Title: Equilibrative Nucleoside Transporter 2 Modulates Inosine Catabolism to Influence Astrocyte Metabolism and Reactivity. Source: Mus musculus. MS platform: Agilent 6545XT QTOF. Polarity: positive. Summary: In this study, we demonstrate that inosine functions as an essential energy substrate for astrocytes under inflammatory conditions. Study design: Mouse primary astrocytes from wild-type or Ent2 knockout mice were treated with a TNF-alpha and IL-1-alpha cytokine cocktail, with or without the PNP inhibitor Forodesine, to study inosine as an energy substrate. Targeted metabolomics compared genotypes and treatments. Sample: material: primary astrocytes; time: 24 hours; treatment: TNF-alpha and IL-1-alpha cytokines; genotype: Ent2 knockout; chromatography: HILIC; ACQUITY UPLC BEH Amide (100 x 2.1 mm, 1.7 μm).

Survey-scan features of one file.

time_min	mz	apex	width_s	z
4.28	556.216	6.4e2	5	-
4.28	236.175	5.9e2	14	-
4.28	252.904	3.7e2	5	-
4.28	210.196	2.7e2	6	-
4.29	153.138	4.8e2	75	-
4.29	225.131	4.0e2	9	-
4.29	169.133	3.3e2	3	-
4.30	186.196	4.1e2	14	-
4.30	227.186	3.8e2	21	-
4.30	123.080	3.5e2	8	-
4.30	82.914	3.0e2	12	-
4.31	420.749	7.0e2	14	-
4.31	322.106	4.8e2	2	-
4.31	476.716	3.1e2	7	-
4.32	298.813	9.6e2	16	-
4.32	354.779	8.6e2	14	-
4.32	314.786	5.3e2	14	-
4.32	404.776	4.8e2	13	-
4.32	82.998	4.2e2	18	-
4.32	138.066	3.4e2	8	-
4.32	97.065	2.5e2	4	-
4.34	405.208	1.1e3	5	-
4.34	588.188	6.9e2	6	-
4.34	436.724	6.3e2	15	-
4.35	204.225	3.9e2	18	-
4.35	356.776	3.1e2	5	-
4.35	300.811	2.8e2	8	-
4.36	77.038	3.1e2	5	-
4.36	121.064	2.9e2	11	-
4.37	140.126	3.4e2	8	-
4.39	202.179	3.9e2	11	-
4.39	370.752	3.8e2	11	-
4.40	165.054	3.4e2	15	-
4.41	172.181	7.3e2	64	-
4.41	225.131	3.1e2	4	-
4.42	381.078	7.2e2	5	-
4.43	225.206	7.2e2	12	-
4.46	483.036	7.3e2	3	-
4.46	536.963	3.8e2	2	-
4.46	81.070	2.5e2	4	-
4.47	499.010	8.5e2	3	-
4.47	219.025	6.8e2	3	-
4.47	348.068	6.7e2	3	-
4.47	392.057	5.3e2	3	-
4.47	290.133	5.2e2	3	-
4.47	520.991	4.6e2	3	-
4.47	437.302	3.2e2	9	-
4.47	308.091	3.1e2	2	-
4.47	280.092	2.9e2	4	-
4.47	200.094	2.6e2	4	-
4.47	75.092	3.1e2	3	-
4.48	518.977	4.1e2	2	-
4.49	258.181	1.4e3	7	-
4.49	262.128	1.2e3	4	-
4.49	496.994	7.6e2	3	-
4.49	481.021	6.2e2	3	-
4.49	292.041	4.4e2	2	-
4.50	534.951	4.1e2	2	-
4.51	113.023	5.1e2	3	-
4.51	186.015	4.6e2	2	-
4.51	215.138	4.5e2	7	-
4.52	207.997	9.9e2	3	-
4.52	468.917	9.1e2	4	-
4.52	637.951	4.9e2	3	-
4.52	57.034	4.6e2	3	-
4.52	452.943	4.5e2	3	-
4.52	653.924	4.2e2	2	-
4.52	131.034	3.9e2	2	-
4.52	192.024	3.7e2	2	-
4.52	463.316	3.0e2	12	-
4.52	170.092	2.4e2	3	-
4.52	430.962	1.3e3	3	-
4.52	446.935	1.2e3	3	-
4.52	296.116	1.1e3	5	-
4.52	241.129	1.0e3	4	-
4.52	414.987	7.1e2	4	-
4.52	229.979	7.0e2	5	-
4.52	263.925	6.7e2	4	-
4.52	484.890	3.9e2	3	-
4.52	675.906	3.8e2	2	-
4.53	247.952	3.6e2	4	-
4.56	125.071	3.3e2	5	-
4.56	111.079	3.1e2	2	-
4.57	112.099	6.4e2	9	-
4.57	298.812	5.3e2	3	-
4.57	143.154	5.2e2	75	-
4.57	354.778	4.1e2	2	-
4.58	162.899	3.7e2	2	-
4.58	282.839	3.2e2	2	-
4.59	186.197	4.1e2	12	-
4.62	440.886	5.1e2	3	-
4.62	347.084	1.2e3	4	-
4.62	215.964	7.5e2	4	-
4.62	74.024	5.8e2	4	-
4.62	418.904	5.7e2	2	-
4.62	386.957	3.3e2	2	-
4.63	209.956	7.6e2	3	-
4.63	88.039	5.6e2	4	-
4.63	424.912	3.8e2	2	-
4.63	79.054	2.4e2	2	-
4.64	402.929	5.3e2	3	-
4.64	249.910	4.1e2	3	-
4.64	109.076	3.6e2	12	-
4.65	165.054	4.1e2	22	-
4.65	77.038	3.1e2	14	-
4.66	95.060	6.5e2	8	-
4.67	303.024	2.8e2	3	-
4.67	198.086	4.9e2	4	-
4.68	116.071	1.4e3	4	-
4.68	181.108	1.2e3	4	-
4.69	245.113	8.3e2	2	-
4.69	210.086	8.0e2	5	-
4.69	157.169	2.6e2	4	-
4.70	70.065	6.7e2	40	-
4.70	162.076	5.5e2	3	-
4.70	99.044	4.1e2	8	-
4.70	122.071	3.9e2	3	-
4.70	79.054	2.9e2	6	-
4.71	100.075	4.0e2	13	-
4.71	111.078	3.9e2	7	-
4.71	437.302	3.3e2	17	-
4.72	159.149	3.4e2	4	-
4.72	82.065	8.9e2	65	-
4.72	213.208	3.5e2	3	-
4.74	178.873	1.1e3	25	-
4.74	354.778	5.9e2	22	-
4.75	110.096	1.1e3	64	-
4.75	55.054	5.7e2	53	-
4.76	125.071	3.9e2	18	-
4.77	156.101	1.3e3	5	-
4.77	130.050	4.7e2	9	-
4.77	436.724	4.6e2	23	-
4.77	314.786	4.5e2	21	-
4.77	123.055	3.0e2	3	-
4.77	120.065	5.9e2	3	-
4.77	249.108	5.7e2	3	-
4.77	109.076	3.4e2	11	-
4.77	102.055	3.2e2	4	-
4.78	338.805	5.7e2	22	-
4.78	91.054	2.9e2	5	-
4.79	77.038	4.1e2	11	-
4.80	322.830	3.0e2	2	-
4.80	156.149	2.9e2	7	-
4.81	330.072	5.1e2	3	-
4.81	82.997	4.4e2	41	-
4.82	308.090	1.1e3	3	-
4.82	346.046	1.0e3	3	-
4.82	128.126	5.5e2	75	-
4.82	463.957	5.1e2	2	-
4.82	103.955	3.7e2	15	-
4.82	140.126	3.0e2	15	-
4.82	204.225	4.4e2	39	-
4.82	78.984	2.4e2	3	-
4.83	111.080	4.1e2	8	-
4.84	113.115	8.2e2	56	-
4.84	100.112	5.2e2	5	-
4.84	152.070	3.1e2	10	-
4.85	196.856	3.6e2	3	-
4.86	98.975	1.5e3	42	-
4.88	90.110	3.1e2	2	-
4.90	129.101	3.6e2	9	-
4.91	157.169	3.0e2	8	-
4.92	144.927	9.8e2	22	-
4.92	560.077	4.7e2	2	-
4.92	115.076	2.9e2	5	-
4.93	298.812	8.5e2	23	-
4.93	471.102	3.5e2	2	-
4.94	420.750	5.3e2	22	-
4.94	282.838	5.0e2	23	-
4.95	165.054	3.1e2	4	-
4.96	246.181	3.5e2	4	-
4.96	322.830	3.5e2	12	-
4.96	79.054	3.1e2	6	-
4.97	147.168	7.9e2	35	-
4.97	404.776	4.4e2	18	-
4.98	75.091	5.1e2	33	-
4.98	399.346	2.4e2	4	-
5.00	58.065	1.0e3	39	-
5.00	426.046	6.9e2	3	-
5.00	370.052	4.2e2	3	-
5.00	423.980	4.0e2	3	-
5.01	468.093	7.8e2	3	-
5.01	386.025	7.1e2	4	-
5.01	119.035	5.4e2	3	-
5.01	169.085	3.5e2	10	-
5.02	515.153	6.0e2	3	-
5.02	408.006	3.7e2	2	-
5.02	213.207	3.3e2	16	-
5.02	142.142	5.9e2	64	-
5.03	198.196	1.5e3	64	-
5.03	162.899	5.5e2	23	-
5.03	108.080	2.8e2	2	-
5.04	125.071	3.2e2	6	-
5.06	99.099	5.5e2	73	-
5.06	111.080	4.6e2	22	-
5.07	140.126	3.4e2	3	-
5.07	668.024	1.0e3	4	-
5.08	630.069	1.4e3	3	-
5.08	322.259	1.3e3	23	1
5.08	683.997	8.7e2	4	-
5.08	186.075	7.1e2	3	-
5.08	144.065	2.9e2	2	-
5.09	375.097	9.8e2	5	-
5.09	86.060	8.9e2	8	-
5.09	81.913	5.9e2	63	-
5.09	59.060	4.3e2	16	-
5.09	463.316	4.2e2	26	-
5.09	429.238	3.6e2	30	-
5.09	109.075	3.3e2	20	-
5.09	345.129	2.8e2	6	-
5.10	258.110	1.4e3	3	-
5.10	91.054	4.8e2	15	-
5.10	437.302	4.5e2	18	-
5.10	111.044	2.8e2	3	-
5.11	212.841	8.4e2	4	-
5.11	196.867	6.0e2	3	-
5.11	102.055	3.3e2	4	-
5.12	702.069	6.6e2	3	-
5.12	320.217	4.7e2	9	-
5.12	169.085	4.1e2	21	-
5.12	465.332	3.3e2	6	-
5.12	123.055	9.0e2	5	-
5.12	138.066	5.8e2	52	-
5.12	333.194	5.4e2	5	-
5.12	109.101	4.2e2	35	-
5.12	686.095	4.1e2	3	-
5.13	399.346	3.9e2	5	-
5.14	335.073	4.2e2	2	-
5.15	75.092	3.6e2	5	-
5.16	338.804	4.0e2	2	-
5.16	79.054	3.3e2	8	-
5.16	165.054	3.0e2	5	-
5.16	152.070	2.8e2	5	-
5.17	129.101	4.0e2	10	-
5.17	322.830	3.5e2	2	-
5.17	178.873	7.3e2	4	-
5.17	202.179	5.4e2	58	-
5.17	282.838	4.5e2	4	-
5.17	404.776	2.8e2	3	-
5.18	298.812	5.5e2	5	-
5.19	125.107	1.0e3	62	-
5.19	159.168	9.9e2	30	-
5.19	225.131	5.9e2	56	-
5.19	103.955	5.5e2	19	-
5.19	162.899	3.9e2	6	-
5.19	125.070	2.5e2	5	-
5.20	94.930	3.7e2	5	-
5.20	121.064	2.4e2	2	-
5.21	167.107	4.5e2	29	-
5.21	113.060	4.0e2	34	-
5.21	134.026	3.6e2	4	-
5.21	104.071	3.1e2	17	-
5.22	112.051	6.4e2	6	-
5.22	325.043	5.8e2	3	-
5.22	130.159	3.5e2	38	-
5.22	88.022	3.2e2	3	-
5.22	511.095	1.1e3	2	-
5.23	700.147	8.2e2	2	-
5.23	184.072	8.0e2	3	-
5.23	490.224	7.7e2	2	-
5.23	446.134	4.7e2	8	-
5.23	348.069	4.4e2	4	-
5.23	91.055	4.1e2	13	-
5.23	253.970	3.8e2	3	-
5.23	399.347	3.0e2	2	-
5.23	182.081	3.0e2	3	-
5.24	194.032	1.1e3	3	-
5.24	234.024	1.1e3	3	-
5.24	672.068	9.3e2	2	-
5.24	656.093	7.8e2	2	-
5.24	694.048	4.8e2	2	-
5.24	269.944	4.8e2	3	-
5.24	304.161	2.9e2	2	-
5.24	402.096	2.3e2	2	-
5.25	564.081	1.3e3	3	-
5.25	98.000	8.7e2	2	-
5.25	87.055	5.8e2	2	-
5.25	154.059	3.7e2	2	-
5.26	548.107	7.5e2	2	-
5.26	115.076	4.6e2	21	-
5.26	465.229	3.5e2	2	-
5.27	375.097	1.1e3	11	-
5.27	196.877	6.2e2	5	-
5.27	170.032	5.4e2	3	-
5.27	121.101	4.0e2	24	-
5.27	212.851	5.3e2	5	-
5.27	59.060	4.9e2	9	-
5.27	156.149	4.4e2	29	-
5.27	345.129	2.8e2	5	-
5.28	201.102	5.3e2	19	-
5.28	103.955	3.6e2	2	-
5.29	113.115	6.2e2	7	-
5.29	144.927	5.2e2	6	-
5.29	142.142	4.6e2	7	-
5.29	139.075	2.6e2	3	-
5.30	152.070	3.0e2	8	-
5.32	112.051	1.1e3	4	-
5.32	362.014	8.5e2	3	-
5.32	147.169	7.9e2	7	-
5.32	346.041	6.3e2	3	-
5.32	393.017	5.6e2	3	-
5.32	447.066	1.4e3	3	-
5.32	298.096	1.2e3	4	-
5.32	430.972	4.0e2	2	-
5.32	110.034	3.5e2	2	-
5.32	153.091	3.1e2	5	-
5.32	103.086	2.7e2	4	-
5.33	97.028	1.5e3	4	-
5.33	408.991	1.4e3	4	-
5.33	130.141	1.1e3	7	-
5.33	697.099	7.0e2	2	-
5.33	102.055	4.7e2	6	-
5.33	735.055	4.7e2	2	-
5.33	484.903	4.2e2	3	-
5.33	264.088	3.4e2	2	-
5.33	282.099	3.2e2	4	-
5.33	204.225	2.9e2	5	-
5.34	424.964	1.3e3	4	-
5.34	357.122	1.3e3	5	-
5.34	165.054	3.2e2	9	-
5.34	468.928	3.1e2	3	-
5.35	446.946	5.5e2	4	-
5.35	462.920	4.8e2	3	-
5.35	437.302	3.7e2	3	-
5.36	213.207	3.2e2	5	-
5.37	82.914	4.7e2	61	-
5.37	75.091	4.9e2	7	-
5.37	124.086	4.3e2	31	-
5.37	139.075	3.4e2	5	-
5.38	116.106	7.0e2	36	-
5.38	212.851	6.5e2	2	-
5.38	78.984	4.9e2	22	-
5.38	122.081	4.0e2	21	-
5.38	77.038	3.9e2	33	-
5.39	196.877	6.7e2	2	-
5.39	139.050	4.8e2	5	-
5.40	294.853	8.8e2	2	-
5.40	310.828	5.1e2	6	-
5.40	278.880	4.8e2	7	-
5.40	81.070	4.8e2	55	-
5.40	111.080	4.0e2	4	-
5.40	251.981	3.9e2	3	-
5.40	399.346	3.3e2	8	-
5.40	123.055	2.7e2	4	-
5.41	174.896	1.5e3	8	-
5.42	356.075	5.9e2	2	-
5.42	103.955	4.8e2	5	-
5.43	280.963	5.5e2	6	-
5.44	416.858	5.3e2	5	-
5.44	131.033	4.1e2	2	-
5.45	252.053	5.3e2	3	-
5.45	80.974	3.7e2	2	-
5.46	400.899	3.0e2	5	-
5.46	348.069	7.8e2	3	-
5.47	450.017	9.8e2	3	-
5.47	512.038	4.4e2	2	-
5.49	324.059	7.4e2	3	-
5.50	158.921	8.0e2	8	-
5.50	142.947	3.3e2	8	-
5.51	223.976	8.3e2	21	-
5.52	149.023	7.6e2	14	-
5.54	198.027	4.8e2	2	-
5.54	276.155	3.7e2	2	-
5.54	427.376	3.0e2	2	-
5.55	79.054	2.9e2	4	-
5.56	321.000	8.8e2	5	-
5.56	120.966	6.3e2	7	-
5.56	424.063	5.3e2	3	-
5.56	462.019	3.9e2	2	-
5.56	305.026	1.4e3	4	-
5.56	211.038	6.3e2	2	-
5.56	532.184	5.4e2	2	-
5.56	446.044	4.9e2	3	-
5.56	201.102	4.9e2	12	-
5.56	167.107	4.2e2	11	-
5.56	124.999	3.9e2	2	-
5.56	125.071	3.6e2	9	-
5.57	164.008	1.4e3	6	-
5.57	84.045	9.9e2	10	-
5.57	217.938	9.0e2	7	-
5.57	103.955	4.0e2	13	-
5.57	342.982	3.9e2	4	-
5.58	109.064	4.5e2	11	-
5.58	123.055	3.9e2	7	-
5.58	139.075	2.9e2	2	-
5.59	55.054	4.0e2	8	-
5.60	185.990	4.1e2	7	-
5.60	107.086	3.1e2	6	-
5.61	201.963	1.2e3	7	-
5.61	152.057	4.3e2	3	-
5.61	165.054	4.1e2	14	-
5.61	225.131	4.1e2	13	-
5.61	251.982	3.9e2	11	-
5.61	79.054	3.7e2	5	-
5.61	299.939	3.5e2	6	-
5.61	139.050	2.8e2	7	-
5.61	59.060	4.2e2	6	-
5.61	138.066	4.1e2	13	-
5.62	77.038	4.6e2	12	-
5.62	101.060	4.2e2	49	-
